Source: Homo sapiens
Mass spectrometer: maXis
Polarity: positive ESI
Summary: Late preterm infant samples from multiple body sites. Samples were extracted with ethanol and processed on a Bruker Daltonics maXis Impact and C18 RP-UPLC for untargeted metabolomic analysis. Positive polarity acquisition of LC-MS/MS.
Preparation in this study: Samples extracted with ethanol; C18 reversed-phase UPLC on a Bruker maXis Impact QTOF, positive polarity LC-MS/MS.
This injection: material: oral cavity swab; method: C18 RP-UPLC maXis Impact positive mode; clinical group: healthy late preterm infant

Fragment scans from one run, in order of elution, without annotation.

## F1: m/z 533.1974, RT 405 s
105.0327 (91), 163.0739 (100), 215.0206 (12), 301.1073 (29), 362.1246 (88), 381.0979 (12), 399.1082 (45), 503.1338 (84), 504.1370 (26), 521.1442 (33)

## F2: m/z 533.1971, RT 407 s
105.0328 (94), 163.0739 (100), 215.0208 (14), 301.1071 (30), 362.1251 (75), 381.0982 (15), 399.1083 (54), 503.1343 (80), 504.1376 (24), 521.1443 (30)

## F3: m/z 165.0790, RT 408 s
77.0391 (22), 95.0485 (33), 105.0344 (100), 106.0368 (16)

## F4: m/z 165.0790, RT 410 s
77.0389 (23), 95.0484 (35), 105.0346 (100), 106.0371 (14)

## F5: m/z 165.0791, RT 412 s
77.0387 (23), 95.0487 (33), 105.0343 (100), 106.0365 (13)

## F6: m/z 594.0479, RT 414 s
89.0615 (55), 121.0670 (39), 133.0885 (100), 144.0801 (33), 177.1150 (59), 247.2109 (58), 291.2377 (30), 407.2126 (36), 451.2378 (35), 495.2646 (30)

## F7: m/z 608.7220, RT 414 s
89.0618 (59), 121.0670 (40), 133.0883 (100), 144.0801 (34), 166.0935 (39), 177.1150 (60), 247.2102 (60), 291.2377 (37), 407.2100 (42), 451.2395 (41)

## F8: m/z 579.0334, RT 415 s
89.0617 (66), 121.0672 (53), 133.0886 (100), 144.0797 (33), 177.1154 (57), 247.2098 (58), 291.2368 (31), 407.2115 (40), 451.2383 (44), 495.2630 (31)

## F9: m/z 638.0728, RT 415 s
89.0620 (24), 133.0883 (33), 177.1153 (22), 247.2091 (21), 291.2372 (15), 319.1984 (17), 337.2116 (100), 338.2166 (18), 355.2230 (31), 636.3843 (14)

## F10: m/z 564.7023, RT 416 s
89.0629 (78), 121.0678 (51), 133.0901 (100), 144.0815 (35), 177.1181 (56), 247.2128 (62), 407.2163 (43), 451.2451 (44), 495.2716 (31), 561.4138 (33)

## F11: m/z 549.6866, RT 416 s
89.0628 (62), 121.0688 (53), 133.0898 (100), 144.0812 (28), 147.0845 (33), 177.1181 (50), 247.2132 (48), 407.2157 (40), 451.2439 (46), 495.2723 (22)

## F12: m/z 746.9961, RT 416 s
89.0629 (46), 121.0685 (19), 133.0902 (100), 144.0818 (30), 166.0958 (26), 177.1178 (53), 247.2132 (54), 291.2410 (49), 407.2178 (18), 451.2447 (19)

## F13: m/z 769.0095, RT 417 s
89.0630 (52), 121.0685 (21), 133.0898 (100), 144.0816 (24), 166.0956 (24), 177.1175 (52), 188.1084 (19), 247.2131 (62), 291.2408 (53), 451.2454 (23)

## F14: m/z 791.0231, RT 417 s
89.0631 (53), 133.0900 (100), 144.0815 (29), 166.0960 (27), 177.1175 (59), 221.1453 (20), 247.2133 (58), 291.2411 (58), 451.2454 (20), 791.0148 (36)

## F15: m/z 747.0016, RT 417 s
89.0633 (58), 121.0695 (20), 133.0910 (100), 144.0827 (29), 166.0973 (24), 177.1189 (50), 247.2153 (63), 291.2439 (52), 407.2198 (22), 451.2488 (21)

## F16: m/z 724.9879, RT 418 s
89.0637 (54), 121.0692 (22), 133.0911 (100), 144.0827 (30), 166.0967 (25), 177.1192 (54), 247.2154 (65), 291.2432 (52), 407.2196 (20), 451.2481 (22)

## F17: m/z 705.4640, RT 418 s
89.0636 (53), 133.0915 (100), 144.0832 (32), 166.0965 (28), 177.1189 (51), 247.2151 (65), 291.2436 (46), 365.1502 (52), 702.4433 (54), 702.9460 (46)

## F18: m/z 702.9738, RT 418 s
89.0637 (54), 121.0696 (27), 133.0911 (100), 144.0829 (29), 166.0974 (25), 177.1195 (51), 247.2150 (60), 291.2438 (50), 407.2196 (23), 451.2486 (21)

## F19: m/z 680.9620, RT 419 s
89.0640 (58), 121.0700 (32), 133.0915 (100), 144.0830 (33), 166.0975 (27), 177.1197 (46), 247.2162 (68), 291.2447 (48), 365.1523 (47), 451.2505 (26)

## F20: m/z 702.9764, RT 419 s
89.0639 (67), 121.0697 (30), 133.0916 (100), 144.0837 (34), 166.0979 (29), 177.1195 (55), 247.2167 (70), 291.2442 (58), 407.2212 (25), 451.2506 (29)

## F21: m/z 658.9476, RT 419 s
89.0640 (54), 121.0699 (32), 133.0915 (100), 144.0834 (28), 166.0977 (29), 177.1199 (48), 247.2162 (69), 291.2450 (47), 407.2216 (25), 451.2502 (25)

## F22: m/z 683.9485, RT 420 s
89.0638 (9), 133.0915 (16), 144.0830 (8), 166.0971 (6), 177.1198 (8), 247.2161 (12), 291.2443 (7), 680.4329 (9), 680.9352 (9), 683.9432 (100)

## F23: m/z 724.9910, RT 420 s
89.0641 (71), 121.0704 (31), 133.0917 (100), 144.0829 (39), 166.0982 (29), 177.1209 (55), 247.2166 (61), 291.2436 (49), 365.1516 (51), 451.2492 (24)

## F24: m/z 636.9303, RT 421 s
89.0638 (70), 121.0692 (35), 133.0908 (100), 144.0825 (35), 166.0971 (30), 177.1187 (53), 247.2149 (78), 291.2430 (52), 407.2178 (28), 451.2467 (31)

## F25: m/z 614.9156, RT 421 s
89.0634 (59), 121.0690 (39), 133.0907 (100), 144.0824 (30), 166.0970 (28), 177.1185 (54), 247.2144 (74), 291.2431 (46), 407.2195 (26), 451.2483 (25)

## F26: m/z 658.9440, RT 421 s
89.0636 (63), 121.0695 (31), 133.0910 (100), 144.0830 (29), 166.0962 (21), 177.1184 (55), 247.2144 (60), 291.2424 (39), 407.2183 (24), 451.2488 (21)

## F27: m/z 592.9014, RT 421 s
89.0635 (65), 121.0696 (44), 133.0909 (100), 144.0831 (29), 166.0962 (25), 177.1190 (53), 247.2153 (79), 291.2423 (45), 407.2192 (28), 451.2480 (33)

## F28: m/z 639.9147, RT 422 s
89.0631 (8), 121.0686 (6), 133.0910 (14), 177.1189 (6), 247.2149 (9), 451.2463 (6), 636.4005 (9), 636.9032 (12), 637.4060 (6), 639.9114 (100)

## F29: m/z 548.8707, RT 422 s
89.0631 (88), 121.0686 (79), 133.0899 (100), 149.0645 (33), 177.1185 (57), 247.2128 (84), 291.2413 (41), 407.2170 (40), 451.2463 (38), 495.2717 (31)

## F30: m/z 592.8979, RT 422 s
89.0633 (66), 121.0687 (47), 133.0901 (100), 144.0818 (35), 147.0849 (26), 177.1180 (64), 247.2138 (74), 291.2414 (41), 407.2168 (30), 451.2456 (33)

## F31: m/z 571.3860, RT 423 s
89.0629 (51), 121.0686 (35), 133.0903 (72), 177.1174 (38), 247.2138 (54), 291.2401 (33), 407.2183 (22), 451.2457 (24), 568.2425 (100), 569.2422 (51)

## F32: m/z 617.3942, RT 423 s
89.0628 (7), 133.0900 (10), 177.1179 (6), 247.2128 (6), 319.2357 (9), 478.0081 (6), 540.0237 (14), 614.3832 (10), 614.8862 (9), 617.3918 (100)

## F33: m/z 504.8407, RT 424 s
89.0631 (64), 121.0683 (100), 133.0896 (71), 144.0823 (33), 147.0837 (32), 177.1171 (39), 247.2121 (86), 407.2167 (33), 451.2409 (54), 502.3569 (39)

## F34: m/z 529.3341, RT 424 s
89.0621 (7), 121.0679 (7), 133.0891 (7), 177.1159 (4), 247.2131 (6), 291.2395 (5), 526.3226 (16), 526.8251 (11), 527.3346 (5), 529.3341 (100)

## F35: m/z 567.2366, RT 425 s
121.0679 (4), 133.0897 (7), 177.1166 (5), 233.0820 (4), 247.2113 (3), 347.1200 (22), 348.1231 (4), 407.2158 (3), 445.1948 (13), 567.2362 (100)

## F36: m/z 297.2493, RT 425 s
81.0723 (15), 93.0721 (6), 95.0880 (24), 109.1037 (12), 121.1032 (7), 135.1200 (6), 169.1625 (33), 183.1425 (100), 184.1457 (10), 251.2423 (16)

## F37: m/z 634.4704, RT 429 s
89.0624 (48), 121.0681 (24), 133.0892 (100), 165.0952 (24), 177.1167 (40), 247.2120 (93), 248.2156 (18), 291.2401 (96), 337.1141 (19), 617.4417 (35)

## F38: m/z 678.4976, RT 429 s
89.0621 (11), 133.0893 (19), 177.1164 (11), 247.2119 (15), 291.2393 (16), 337.1126 (45), 338.1185 (7), 365.1466 (100), 366.1481 (17), 678.4946 (8)

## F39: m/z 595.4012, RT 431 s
89.0630 (2), 105.0372 (3), 133.0910 (5), 149.0639 (14), 150.0685 (2), 163.0805 (15), 177.1185 (2), 193.0922 (2), 207.1408 (1), 595.4006 (100)

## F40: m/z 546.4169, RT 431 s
89.0629 (37), 121.0678 (50), 133.0897 (84), 147.0842 (21), 165.0956 (49), 177.1188 (22), 247.2126 (100), 291.2412 (71), 337.1155 (33), 403.2450 (22)

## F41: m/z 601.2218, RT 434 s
89.0619 (1), 133.0892 (2), 233.0849 (15), 234.0880 (2), 261.1163 (2), 381.1051 (16), 382.1086 (3), 479.1801 (16), 480.1842 (5), 601.2217 (100)

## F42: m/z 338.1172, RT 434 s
105.0365 (72), 163.0775 (39), 181.0444 (41), 189.0476 (40), 207.0580 (94), 251.0854 (100), 277.1042 (72), 318.2208 (87), 321.1258 (39), 338.1172 (95)

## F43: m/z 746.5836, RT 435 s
85.1038 (11), 89.0627 (38), 111.1205 (7), 117.0953 (8), 133.0892 (100), 177.1176 (46), 221.1436 (13), 729.5558 (23), 730.5579 (11), 746.5854 (55)

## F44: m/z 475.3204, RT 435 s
89.0641 (8), 133.0902 (10), 142.0898 (8), 154.0903 (12), 177.1174 (5), 449.1781 (11), 472.3127 (23), 472.8101 (23), 473.3584 (81), 475.3203 (100)

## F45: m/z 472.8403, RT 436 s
89.0621 (85), 133.0902 (100), 142.0898 (74), 154.0900 (98), 221.0524 (26), 239.0612 (27), 289.1668 (21), 333.1974 (31), 449.1785 (28), 470.2957 (28)

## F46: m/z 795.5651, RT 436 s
89.0623 (1), 133.0895 (1), 177.1166 (1), 792.6158 (1), 793.4967 (1), 793.5546 (1), 795.5669 (100)

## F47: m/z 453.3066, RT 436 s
89.0628 (10), 133.0887 (15), 177.1204 (6), 251.0855 (6), 277.1040 (6), 428.2813 (5), 450.2985 (47), 450.7981 (29), 451.3000 (11), 453.3072 (100)

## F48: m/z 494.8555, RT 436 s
71.0906 (20), 89.0620 (59), 133.0889 (100), 144.0788 (18), 177.1152 (39), 196.0893 (12), 207.0595 (14), 241.2224 (33), 333.1944 (13), 492.3128 (21)

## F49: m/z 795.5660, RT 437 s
89.0614 (1), 133.0889 (1), 177.1164 (1), 792.6180 (1), 793.5503 (1), 795.5670 (100)

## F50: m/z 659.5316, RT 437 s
89.0626 (50), 133.0892 (100), 142.0892 (12), 154.0903 (29), 177.1164 (60), 221.1434 (17), 459.2921 (13), 482.3982 (15), 641.5000 (26), 659.5306 (15)

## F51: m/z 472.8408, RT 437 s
85.1031 (36), 89.0623 (91), 133.0890 (100), 144.0808 (28), 166.0941 (22), 177.1163 (48), 333.1956 (35), 411.1426 (23), 449.1822 (51), 450.2971 (32)

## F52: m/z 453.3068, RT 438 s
89.0623 (10), 133.0889 (17), 177.1174 (9), 233.0765 (4), 241.2220 (5), 277.1009 (5), 450.2972 (43), 450.7995 (34), 451.3023 (14), 453.3062 (100)

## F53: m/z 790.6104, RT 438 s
85.1033 (13), 89.0623 (45), 133.0890 (100), 134.0922 (12), 177.1169 (64), 183.2150 (12), 221.1447 (20), 773.5841 (28), 774.5889 (15), 790.6125 (74)

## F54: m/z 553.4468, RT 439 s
71.0894 (19), 85.1038 (20), 87.0463 (12), 89.0624 (83), 117.0944 (13), 133.0893 (100), 177.1169 (39), 221.1432 (10), 371.2356 (13), 551.3712 (63)

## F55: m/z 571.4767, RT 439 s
85.1042 (15), 89.0624 (54), 113.1346 (7), 133.0893 (100), 134.0922 (9), 177.1165 (49), 221.1432 (9), 371.2379 (26), 553.4457 (28), 554.4474 (8)

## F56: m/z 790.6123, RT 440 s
89.0624 (46), 117.0935 (10), 127.1517 (10), 133.0895 (100), 177.1168 (60), 183.2158 (23), 221.1443 (17), 773.5854 (25), 774.5897 (12), 790.6131 (70)

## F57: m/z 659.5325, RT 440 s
85.1045 (11), 89.0625 (48), 133.0896 (100), 177.1170 (48), 221.1441 (12), 271.2697 (8), 459.2916 (10), 641.5025 (24), 642.5057 (9), 659.5326 (11)

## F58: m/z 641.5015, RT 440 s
71.0889 (9), 85.1042 (16), 89.0623 (62), 117.0954 (11), 131.0742 (7), 133.0889 (100), 177.1165 (40), 183.2143 (9), 221.1462 (9), 639.4030 (7)

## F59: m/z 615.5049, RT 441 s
85.1041 (15), 89.0627 (52), 133.0893 (100), 177.1166 (55), 183.2168 (9), 221.1437 (12), 315.2984 (10), 415.2644 (15), 597.4742 (31), 598.4770 (11)

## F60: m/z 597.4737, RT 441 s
85.1039 (18), 89.0626 (61), 111.1195 (7), 113.1355 (7), 117.0924 (7), 133.0898 (100), 134.0939 (9), 177.1175 (39), 415.2634 (6), 595.4003 (6)

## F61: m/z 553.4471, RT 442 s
71.0886 (13), 83.0891 (7), 85.1047 (25), 89.0627 (81), 111.1196 (9), 113.1356 (7), 133.0896 (100), 177.1173 (51), 371.2391 (8), 551.3625 (8)

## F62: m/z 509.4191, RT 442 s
71.0884 (7), 85.1044 (18), 89.0625 (73), 107.0744 (6), 133.0893 (100), 134.0912 (7), 177.1173 (36), 283.1812 (6), 327.2135 (10), 507.3424 (11)

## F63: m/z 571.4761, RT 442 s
85.1045 (15), 89.0628 (52), 133.0895 (100), 177.1167 (48), 183.2158 (10), 221.1436 (12), 315.2976 (8), 371.2375 (20), 553.4472 (29), 554.4509 (10)

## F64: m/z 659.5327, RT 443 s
85.1038 (10), 89.0627 (48), 133.0893 (100), 177.1167 (54), 183.2153 (17), 221.1437 (12), 315.2981 (10), 459.2924 (13), 641.5024 (27), 659.5318 (12)

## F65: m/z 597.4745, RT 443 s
71.0894 (9), 85.1037 (19), 89.0626 (65), 127.1522 (10), 133.0893 (100), 134.0936 (7), 177.1167 (32), 183.2151 (9), 221.1428 (7), 415.2620 (8)

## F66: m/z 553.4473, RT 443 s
71.0886 (11), 85.1033 (24), 89.0624 (68), 133.0895 (100), 177.1166 (36), 183.2160 (8), 318.2136 (6), 327.2099 (7), 371.2368 (10), 551.3737 (6)

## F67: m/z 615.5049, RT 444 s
85.1042 (12), 89.0626 (50), 133.0898 (100), 177.1170 (54), 183.2158 (18), 221.1436 (13), 271.2708 (8), 415.2656 (17), 597.4757 (31), 598.4786 (10)

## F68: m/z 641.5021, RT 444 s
71.0894 (9), 85.1045 (15), 89.0626 (71), 99.1217 (11), 117.0947 (8), 133.0894 (100), 134.0930 (7), 177.1167 (42), 183.2156 (17), 221.1452 (8)

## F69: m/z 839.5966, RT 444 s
89.0632 (1), 133.0894 (2), 177.1172 (1), 836.6458 (1), 839.5964 (100)

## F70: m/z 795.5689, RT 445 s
89.0625 (1), 133.0898 (1), 792.6191 (1), 795.5690 (100)

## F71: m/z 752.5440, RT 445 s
751.5412 (100), 752.5444 (39)

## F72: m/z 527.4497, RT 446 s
85.1041 (13), 89.0624 (51), 127.1513 (6), 133.0897 (100), 177.1169 (39), 183.2160 (14), 221.1449 (8), 283.1831 (6), 327.2102 (28), 509.4199 (18)

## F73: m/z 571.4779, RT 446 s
85.1039 (11), 89.0626 (58), 127.1510 (8), 133.0894 (100), 177.1172 (49), 183.2155 (14), 221.1445 (10), 371.2380 (21), 553.4464 (24), 554.4497 (7)

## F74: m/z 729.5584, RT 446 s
85.1048 (11), 89.0630 (45), 117.0934 (9), 127.1516 (9), 133.0895 (100), 177.1165 (47), 183.2153 (14), 221.1426 (10), 271.2727 (8), 695.4203 (8)

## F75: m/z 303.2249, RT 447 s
71.0159 (18), 89.0263 (100), 99.0102 (6), 145.0903 (21)

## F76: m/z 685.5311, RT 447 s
85.1045 (11), 89.0629 (55), 117.0939 (8), 133.0899 (100), 134.0929 (8), 177.1167 (41), 183.2156 (17), 221.1441 (10), 387.1804 (16), 651.3952 (12)

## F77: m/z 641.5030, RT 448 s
85.1051 (11), 89.0627 (68), 133.0894 (100), 134.0927 (10), 177.1170 (47), 183.2158 (17), 325.2079 (78), 326.2123 (13), 337.1145 (55), 340.2296 (12)

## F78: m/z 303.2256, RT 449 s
71.0157 (28), 89.0259 (100), 90.0301 (4), 99.0107 (6), 145.0898 (13), 179.0058 (7), 205.0191 (10), 249.0480 (13), 293.0779 (9)

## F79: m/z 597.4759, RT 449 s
71.0887 (8), 85.1046 (18), 87.0468 (8), 89.0628 (76), 133.0900 (100), 134.0935 (9), 177.1178 (42), 183.2165 (14), 384.2595 (14), 415.2643 (6)

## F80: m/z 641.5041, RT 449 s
85.1039 (14), 89.0627 (65), 113.1354 (9), 133.0899 (100), 177.1178 (49), 183.2157 (15), 325.2080 (31), 337.1145 (18), 428.2859 (33), 428.7870 (15)

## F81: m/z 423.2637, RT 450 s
134.9881 (11), 152.9994 (47), 162.9839 (36), 180.9950 (100), 181.9984 (5), 199.0060 (15), 237.0592 (4)

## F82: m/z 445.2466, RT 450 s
179.0730 (7), 259.0421 (6), 315.1064 (8), 333.1174 (5), 389.1819 (12), 443.3481 (100), 445.2463 (23)

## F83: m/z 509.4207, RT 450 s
71.0893 (8), 85.1041 (20), 89.0628 (71), 133.0898 (87), 177.1175 (28), 296.2017 (100), 296.7033 (34), 297.2032 (9), 327.2111 (10), 441.1703 (10)

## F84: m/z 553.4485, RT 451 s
71.0895 (12), 85.1040 (19), 89.0631 (75), 133.0902 (100), 134.0932 (10), 177.1175 (40), 183.2151 (7), 318.2167 (8), 340.2309 (48), 340.7303 (16)

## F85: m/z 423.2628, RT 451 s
134.9878 (12), 152.9989 (52), 162.9835 (37), 180.9945 (100), 181.9979 (4), 199.0055 (17)

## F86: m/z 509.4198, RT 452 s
71.0887 (8), 85.1039 (16), 89.0628 (90), 133.0895 (100), 134.0926 (9), 177.1177 (25), 183.2159 (11), 274.1869 (11), 296.2005 (16), 475.2841 (13)

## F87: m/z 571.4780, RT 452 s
71.0890 (7), 85.1040 (11), 89.0629 (56), 113.1350 (6), 133.0898 (100), 177.1172 (45), 183.2157 (18), 221.1444 (9), 371.2378 (25), 553.4479 (19)

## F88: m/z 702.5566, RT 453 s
89.0626 (54), 133.0894 (100), 177.1166 (52), 183.2149 (26), 221.1430 (12), 271.2711 (11), 315.2979 (10), 503.3188 (10), 685.5308 (23), 702.5565 (36)

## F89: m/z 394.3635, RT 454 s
71.0890 (15), 85.1038 (28), 89.0626 (98), 133.0894 (97), 151.1009 (22), 177.1164 (20), 195.1282 (100), 196.1313 (10), 230.1573 (12), 377.3317 (16)

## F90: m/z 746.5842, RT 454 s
89.0627 (55), 127.1512 (9), 133.0896 (100), 177.1167 (63), 183.2156 (23), 221.1437 (15), 315.2964 (9), 547.3464 (10), 729.5574 (21), 746.5852 (48)

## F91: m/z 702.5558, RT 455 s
85.1043 (12), 89.0630 (54), 133.0894 (100), 177.1167 (47), 183.2151 (20), 221.1433 (11), 315.2982 (9), 503.3195 (10), 685.5286 (19), 702.5565 (32)

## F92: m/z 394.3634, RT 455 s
71.0894 (11), 85.1031 (25), 89.0624 (99), 90.0664 (8), 133.0892 (77), 134.0925 (8), 151.1015 (29), 177.1172 (25), 195.1274 (100), 377.3359 (11)

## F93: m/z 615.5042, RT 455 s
85.1043 (10), 89.0625 (54), 133.0894 (100), 177.1165 (51), 183.2154 (19), 221.1437 (12), 271.2704 (10), 415.2646 (17), 597.4730 (24), 598.4785 (9)

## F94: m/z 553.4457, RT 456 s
71.0883 (8), 85.1041 (20), 89.0626 (86), 90.0653 (6), 133.0892 (100), 134.0925 (7), 177.1167 (38), 178.1191 (5), 183.2160 (13), 371.2377 (5)

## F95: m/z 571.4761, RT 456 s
85.1039 (13), 89.0625 (60), 133.0891 (100), 134.0928 (8), 177.1166 (49), 183.2154 (21), 221.1438 (9), 271.2694 (9), 371.2373 (23), 553.4461 (19)

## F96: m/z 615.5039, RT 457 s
85.1040 (9), 89.0624 (56), 133.0892 (100), 177.1165 (48), 183.2149 (19), 221.1423 (12), 315.2977 (7), 415.2643 (20), 597.4733 (19), 598.4775 (8)

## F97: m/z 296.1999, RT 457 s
161.0698 (30), 163.0314 (31), 181.0425 (29), 183.0827 (33), 205.0965 (27), 207.0586 (66), 233.0756 (25), 251.0867 (67), 277.1037 (40), 296.1998 (100)

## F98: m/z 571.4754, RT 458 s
85.1036 (10), 89.0620 (60), 133.0891 (100), 134.0918 (6), 177.1165 (54), 183.2144 (16), 221.1435 (10), 283.1824 (6), 371.2354 (22), 553.4437 (15)

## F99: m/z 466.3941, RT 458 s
71.0884 (11), 85.1040 (16), 89.0624 (100), 90.0660 (7), 133.0891 (78), 134.0918 (7), 177.1167 (25), 183.2159 (7), 239.1558 (7), 283.1828 (10)

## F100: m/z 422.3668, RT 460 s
71.0894 (9), 85.1031 (20), 89.0622 (100), 133.0886 (65), 151.1006 (8), 152.9982 (29), 162.9830 (9), 177.1156 (12), 180.9943 (34), 239.1534 (20)

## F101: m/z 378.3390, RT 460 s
71.0875 (22), 85.1042 (24), 89.0621 (100), 90.0656 (5), 107.0744 (8), 133.0890 (50), 151.1006 (22), 159.1209 (6), 177.1174 (5), 195.1267 (28)

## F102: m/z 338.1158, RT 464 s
150.9857 (16), 207.0583 (25), 251.0869 (22), 338.1133 (100)

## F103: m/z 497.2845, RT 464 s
133.0876 (2), 293.1414 (2), 367.1471 (2), 367.2176 (3), 385.1526 (1), 395.2117 (4), 423.2068 (2), 441.2201 (15), 442.2269 (4), 497.2840 (100)

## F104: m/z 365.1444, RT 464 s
116.9865 (7), 174.9948 (5), 243.1020 (8), 251.0407 (5), 319.1627 (6), 365.1439 (100)

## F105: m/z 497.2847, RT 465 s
85.1029 (5), 89.0624 (8), 133.0901 (9), 177.1163 (5), 283.1846 (5), 395.2071 (5), 441.2195 (19), 441.3315 (6), 494.5827 (4), 497.2835 (100)

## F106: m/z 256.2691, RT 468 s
83.0881 (1), 86.0632 (1), 88.0777 (11), 102.0936 (10), 105.0351 (2), 116.1108 (4), 130.1241 (3), 144.1403 (2), 158.1591 (2), 256.2691 (100)

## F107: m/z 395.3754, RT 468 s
95.0882 (29), 109.1036 (25), 131.0888 (28), 133.1035 (49), 135.1191 (24), 145.1043 (100), 147.1206 (65), 159.1204 (87), 173.1368 (34), 395.3757 (93)

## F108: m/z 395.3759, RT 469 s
95.0881 (30), 109.1032 (26), 131.0889 (35), 133.1042 (63), 145.1042 (97), 147.1194 (54), 157.1042 (27), 159.1200 (100), 161.1360 (26), 395.3753 (64)

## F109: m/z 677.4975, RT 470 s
337.1112 (21), 338.1160 (4), 365.1443 (41), 366.1483 (8), 677.4976 (100)

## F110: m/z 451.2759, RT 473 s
89.0625 (5), 95.0875 (2), 105.0374 (2), 133.0896 (6), 149.0623 (2), 239.1534 (3), 395.2135 (10), 396.2200 (2), 448.3205 (2), 451.2766 (100)

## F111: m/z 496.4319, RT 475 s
89.0620 (100), 133.0875 (87), 134.0926 (15), 142.0901 (22), 154.0903 (49), 177.1149 (43), 197.2314 (19), 239.1573 (19), 283.1815 (32), 494.5791 (74)

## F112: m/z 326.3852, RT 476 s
184.2094 (3), 186.2253 (22), 187.2289 (2), 326.3853 (100)

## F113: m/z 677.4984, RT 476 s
337.1129 (34), 338.1167 (6), 365.1433 (67), 366.1481 (11), 677.4963 (100)

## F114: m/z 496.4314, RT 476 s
89.0616 (72), 133.0872 (75), 177.1126 (31), 283.1785 (35), 494.5771 (100)

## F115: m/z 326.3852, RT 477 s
184.2100 (3), 186.2259 (27), 187.2300 (3), 326.3854 (100)

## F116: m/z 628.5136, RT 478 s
89.0623 (63), 133.0883 (100), 177.1148 (56), 325.2073 (19), 337.1126 (9), 415.2615 (40), 445.3803 (18), 611.4949 (9), 625.0446 (9), 628.5132 (9)

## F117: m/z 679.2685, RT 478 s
337.1122 (51), 338.1156 (10), 365.1434 (100), 366.1468 (23), 677.4948 (25)

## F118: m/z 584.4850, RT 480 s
89.0623 (29), 133.0888 (100), 177.1157 (48), 270.3195 (14), 283.1784 (14), 289.2566 (13), 333.2906 (13), 337.1168 (14), 371.2367 (50), 411.3733 (18)
